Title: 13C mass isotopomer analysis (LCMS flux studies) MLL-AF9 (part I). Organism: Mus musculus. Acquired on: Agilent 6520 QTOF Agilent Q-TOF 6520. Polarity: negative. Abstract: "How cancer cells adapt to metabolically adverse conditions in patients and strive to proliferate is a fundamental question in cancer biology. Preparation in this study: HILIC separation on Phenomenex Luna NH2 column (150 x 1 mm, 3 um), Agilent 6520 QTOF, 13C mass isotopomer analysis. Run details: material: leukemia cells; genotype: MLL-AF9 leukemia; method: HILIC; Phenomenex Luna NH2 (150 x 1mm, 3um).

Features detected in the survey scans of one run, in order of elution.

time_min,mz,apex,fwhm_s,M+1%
7.23,1131.598,1.9e3,22,-
7.23,896.073,1.9e3,16,28
7.23,695.174,1.6e3,96,-
7.23,827.573,1.3e3,22,-
7.23,633.136,1.2e3,22,-
7.24,771.061,2.6e3,18,25
7.24,684.602,2.2e3,179,56
7.24,293.076,1.3e3,14,-
7.26,374.036,2.2e3,16,-
7.26,537.004,2.0e3,22,-
7.26,646.046,1.9e3,19,-
7.26,881.166,1.9e3,18,-
7.26,543.015,1.5e3,28,-
7.28,286.977,5.3e3,31,-
7.28,79.957,4.9e3,26,-
7.28,631.138,4.8e3,23,26
7.28,506.123,2.3e3,26,-
7.28,653.117,1.8e3,31,-
7.28,815.556,1.5e3,28,-
7.28,704.461,1.5e3,19,-
7.29,560.474,2.2e3,44,44
7.29,671.470,1.6e3,20,-
7.29,839.549,1.5e3,44,-
7.29,865.560,1.3e3,34,-
7.31,620.458,1.7e3,21,-
7.33,610.486,2.1e3,43,47
7.33,579.077,2.0e3,52,51
7.34,183.962,2.4e3,50,-
7.34,657.520,1.9e3,36,-
7.34,326.034,1.4e3,42,-
7.34,728.543,1.4e3,19,-
7.34,697.173,1.2e3,28,-
7.36,821.547,3.7e3,55,-
7.36,889.583,2.9e3,44,-
7.36,821.630,1.8e3,12,-
7.36,748.544,1.8e3,15,-
7.36,685.597,1.5e3,10,-
7.36,730.468,1.2e3,22,-
7.39,891.589,2.1e3,24,-
7.39,871.570,1.9e3,159,-
7.39,439.070,1.3e3,20,-
7.39,869.571,1.2e3,34,-
7.39,581.073,1.2e3,31,-
7.41,181.965,5.6e3,56,-
7.41,807.505,3.6e3,29,-
7.41,832.518,2.1e3,27,-
7.41,677.537,2.1e3,15,59
7.41,443.229,1.5e3,12,-
7.43,749.534,3.8e3,43,-
7.43,841.569,2.3e3,31,-
7.43,217.034,1.3e3,29,-
7.43,679.518,1.2e3,16,-
7.44,892.587,1.2e3,27,-
7.46,294.069,5.6e3,51,-
7.46,673.481,5.4e3,40,47
7.46,848.654,4.7e3,47,-
7.46,558.464,2.4e3,41,-
7.46,368.246,1.8e3,50,-
7.46,658.569,1.3e3,38,-
7.48,873.447,1.9e3,29,57
7.48,132.012,1.5e3,25,-
7.48,801.557,1.2e3,75,-
7.49,645.449,4.2e3,40,48
7.51,619.435,3.5e3,42,-
7.51,631.505,3.0e3,44,-
7.51,740.538,2.5e3,13,-
7.51,345.090,2.2e3,37,-
7.51,503.095,1.9e3,51,-
7.51,329.091,1.7e3,36,-
7.51,720.496,1.7e3,65,-
7.51,620.449,1.6e3,23,-
7.53,187.106,3.5e3,25,-
7.53,208.933,2.0e3,15,-
7.53,227.103,1.6e3,27,-
7.54,847.653,5.6e3,51,-
7.54,850.646,1.3e3,41,-
7.56,750.552,2.9e3,87,58
7.56,677.460,2.3e3,50,-
7.56,502.101,1.5e3,19,-
7.56,154.946,1.3e3,34,-
7.56,718.456,1.2e3,10,-
7.58,756.511,1.8e3,21,-
7.58,850.495,1.7e3,11,-
7.58,723.502,1.4e3,34,66
7.58,789.535,1.4e3,55,-
7.58,330.082,1.2e3,34,-
7.59,258.919,2.5e3,28,-
7.59,675.476,1.9e3,35,-
7.59,261.055,1.9e3,54,-
7.59,827.585,1.8e3,25,-
7.59,133.051,1.2e3,31,-
7.59,874.563,1.2e3,24,-
7.61,393.277,3.2e3,12,-
7.61,677.539,1.8e3,52,-
7.61,134.893,1.5e3,57,-
7.61,907.569,1.3e3,5,-
7.61,515.278,1.3e3,47,-
7.63,821.553,5.0e3,29,-
7.63,808.518,4.5e3,43,-
7.63,274.050,1.7e3,33,-
7.63,671.468,1.7e3,20,-
7.63,215.032,1.5e3,51,-
7.63,699.495,1.5e3,39,-
7.63,632.509,1.3e3,43,-
7.64,726.522,5.6e3,45,45
7.64,845.568,2.6e3,50,-
7.64,678.454,2.5e3,41,-
7.64,232.924,2.0e3,19,-
7.64,850.501,1.5e3,10,-
7.64,800.546,1.3e3,82,-
7.64,580.156,1.3e3,9,-
7.64,718.464,1.2e3,9,-
7.64,248.046,1.2e3,9,-
7.66,777.560,4.4e3,30,-
7.66,844.576,2.7e3,25,-
7.66,208.935,2.1e3,7,-
7.66,649.471,1.9e3,40,-
7.66,272.980,1.6e3,13,-
7.66,812.531,1.5e3,124,57
7.66,721.493,1.3e3,14,-
7.68,270.977,4.2e3,11,-
7.68,298.989,4.1e3,12,-
7.68,762.512,3.6e3,84,58
7.68,251.103,2.9e3,19,-
7.68,633.501,2.5e3,40,-
7.68,822.586,2.3e3,6,-
7.68,788.526,2.2e3,62,-
7.68,756.527,1.8e3,12,-
7.68,852.492,1.3e3,11,-
7.69,728.528,2.5e3,38,48
7.69,309.082,2.1e3,22,-
7.69,278.113,2.0e3,29,-
7.69,218.101,1.7e3,9,-
7.69,280.981,1.5e3,73,-
7.69,331.096,1.2e3,12,-
7.71,959.568,5.7e3,22,62
7.71,873.563,3.5e3,21,54
7.71,173.092,2.5e3,8,-
7.71,235.038,1.7e3,9,-
7.71,503.167,1.6e3,18,-
7.71,392.118,1.3e3,17,-
7.71,284.159,1.3e3,13,-
7.71,269.977,1.3e3,16,-
7.73,634.519,5.0e3,12,45
7.73,933.554,4.6e3,28,52
7.73,217.117,3.6e3,15,-
7.73,216.067,3.1e3,33,-
7.73,982.569,2.2e3,25,-
7.73,198.990,2.0e3,9,-
7.73,872.571,1.5e3,49,-
7.73,958.569,1.4e3,17,-
7.73,130.991,1.3e3,49,-
7.74,822.571,1.9e3,29,-
7.74,582.155,1.2e3,20,-
7.78,846.637,3.2e3,17,-
7.78,466.165,1.3e3,11,-
7.79,230.985,1.5e3,71,-
7.83,703.530,1.2e3,7,-
7.84,289.055,1.8e3,13,-
7.84,288.983,1.4e3,17,-
7.84,227.201,1.2e3,24,-
7.86,495.186,5.4e3,25,37
7.86,89.024,2.5e3,28,-
7.86,148.990,2.1e3,18,-
7.86,873.580,1.8e3,23,-
7.88,872.598,1.5e3,8,-
7.89,186.110,2.8e3,27,-
7.89,848.641,2.3e3,7,-
7.89,442.224,1.8e3,17,-
7.89,225.023,1.4e3,20,-
7.91,628.542,4.9e3,27,-
7.93,465.153,3.4e3,29,-
7.93,756.537,1.4e3,52,-
7.94,191.054,4.4e3,26,-
7.94,497.192,2.2e3,26,41
7.94,117.027,1.6e3,17,-
7.94,288.986,1.6e3,17,-
7.94,201.037,1.3e3,15,-
7.96,115.020,5.1e3,26,-
7.96,856.605,1.4e3,25,64
7.96,479.176,1.2e3,23,-
7.98,190.053,3.4e3,24,-
7.98,148.990,2.8e3,11,-
7.99,629.544,1.9e3,26,-
8.01,826.595,5.7e3,57,54
8.01,289.058,2.0e3,29,-
8.01,853.609,1.7e3,73,-
8.01,443.235,1.4e3,8,-
8.03,872.589,1.7e3,25,-
8.03,807.569,1.3e3,28,-
8.03,114.023,1.2e3,23,-
8.04,785.512,1.9e3,21,-
8.06,831.576,1.5e3,97,-
8.06,889.592,1.2e3,7,-
8.08,734.497,1.5e3,60,-
8.08,181.048,1.4e3,10,-
8.09,74.025,2.1e3,37,-
8.09,702.543,1.6e3,75,-
8.09,767.540,1.4e3,21,-
8.09,369.242,1.3e3,15,-
